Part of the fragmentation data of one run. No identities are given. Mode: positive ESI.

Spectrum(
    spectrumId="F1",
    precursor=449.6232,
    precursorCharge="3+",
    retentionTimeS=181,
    peakList=[(73.029,25),(80.055,20),(87.045,14),(89.060,80),(102.068,16),(124.081,13),(133.086,70),(155.099,15),(177.112,32),(221.138,23),(438.273,100),(438.608,21),(443.949,69),(444.282,14)]
)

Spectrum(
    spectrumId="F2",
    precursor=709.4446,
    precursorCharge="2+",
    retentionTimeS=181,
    peakList=[(58.042,2),(73.029,6),(73.066,2),(80.055,3),(87.045,7),(89.060,33),(102.068,3),(124.081,2),(133.086,21),(155.099,2),(177.112,7),(221.139,2),(700.931,9),(709.445,100)]
)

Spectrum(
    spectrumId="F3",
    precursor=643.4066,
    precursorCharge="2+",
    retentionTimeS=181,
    peakList=[(58.042,2),(73.029,5),(73.066,2),(80.055,3),(87.045,6),(89.060,30),(102.068,3),(124.081,3),(131.070,2),(133.086,21),(155.099,2),(177.112,7),(634.893,14),(643.406,100)]
)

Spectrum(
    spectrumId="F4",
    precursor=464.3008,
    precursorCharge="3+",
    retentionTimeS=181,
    peakList=[(73.029,25),(80.055,14),(87.045,12),(89.060,74),(102.068,11),(124.081,12),(133.086,60),(177.112,29),(199.125,11),(221.138,15),(452.948,100),(453.282,13),(458.624,97),(458.959,17)]
)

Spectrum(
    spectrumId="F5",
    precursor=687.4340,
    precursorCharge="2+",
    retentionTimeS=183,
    peakList=[(58.042,2),(73.029,6),(73.066,2),(80.055,3),(87.045,7),(89.060,34),(102.068,3),(124.081,3),(131.071,2),(133.086,22),(155.099,2),(177.112,7),(678.918,12),(687.432,100)]
)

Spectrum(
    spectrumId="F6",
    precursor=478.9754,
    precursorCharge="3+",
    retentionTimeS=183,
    peakList=[(73.029,17),(80.055,11),(87.045,11),(89.060,67),(102.068,10),(133.086,48),(177.112,22),(199.125,9),(221.138,11),(467.624,73),(467.958,11),(473.299,100),(473.634,16),(478.974,20)]
)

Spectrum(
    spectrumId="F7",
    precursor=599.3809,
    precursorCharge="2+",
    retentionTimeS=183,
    peakList=[(58.042,2),(73.029,5),(73.066,2),(80.055,3),(87.045,5),(89.060,31),(102.068,3),(124.081,3),(131.071,2),(133.086,19),(155.099,2),(177.112,8),(590.867,21),(599.380,100)]
)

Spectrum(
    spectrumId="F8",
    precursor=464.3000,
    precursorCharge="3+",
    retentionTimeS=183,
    peakList=[(58.042,10),(73.029,24),(80.055,14),(87.045,11),(89.060,88),(102.068,14),(124.081,10),(133.086,60),(177.112,35),(221.139,17),(452.949,100),(453.283,18),(458.624,84),(458.958,22)]
)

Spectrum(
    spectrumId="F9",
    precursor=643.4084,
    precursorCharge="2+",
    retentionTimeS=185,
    peakList=[(58.042,2),(73.029,6),(73.066,2),(80.055,3),(87.045,7),(89.060,34),(102.068,4),(124.081,3),(133.086,22),(155.099,3),(177.112,7),(221.138,2),(634.893,16),(643.406,100)]
)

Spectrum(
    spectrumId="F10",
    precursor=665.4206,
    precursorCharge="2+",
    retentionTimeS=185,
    peakList=[(58.042,2),(73.029,5),(73.065,2),(80.055,3),(87.045,6),(89.060,32),(102.068,3),(124.081,3),(133.086,21),(155.099,2),(177.112,7),(221.138,2),(656.906,14),(665.419,100)]
)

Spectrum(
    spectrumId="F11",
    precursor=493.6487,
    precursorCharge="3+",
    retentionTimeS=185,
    peakList=[(58.042,6),(73.029,17),(80.055,10),(87.045,8),(89.060,52),(102.068,9),(133.086,36),(177.112,17),(221.139,8),(482.300,52),(482.633,6),(487.975,100),(488.308,22),(493.651,30)]
)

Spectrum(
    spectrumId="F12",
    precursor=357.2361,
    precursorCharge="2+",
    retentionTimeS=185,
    peakList=[(58.042,4),(73.029,9),(80.055,8),(89.060,50),(102.068,9),(124.081,6),(133.086,40),(155.099,9),(177.112,18),(199.125,8),(221.138,12),(243.151,8),(340.209,100),(348.722,16)]
)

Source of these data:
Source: Homo sapiens
Mass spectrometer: Thermo Q Exactive HF hybrid Orbitrap
Material: feces
Time: infancy
Clinical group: not peanut allergic (tolerant)
This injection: chromatography: HILIC; SeQuant ZIC-pHILIC (150 x 2.1 mm,5um); allergic infant: Tolerant infant
Title: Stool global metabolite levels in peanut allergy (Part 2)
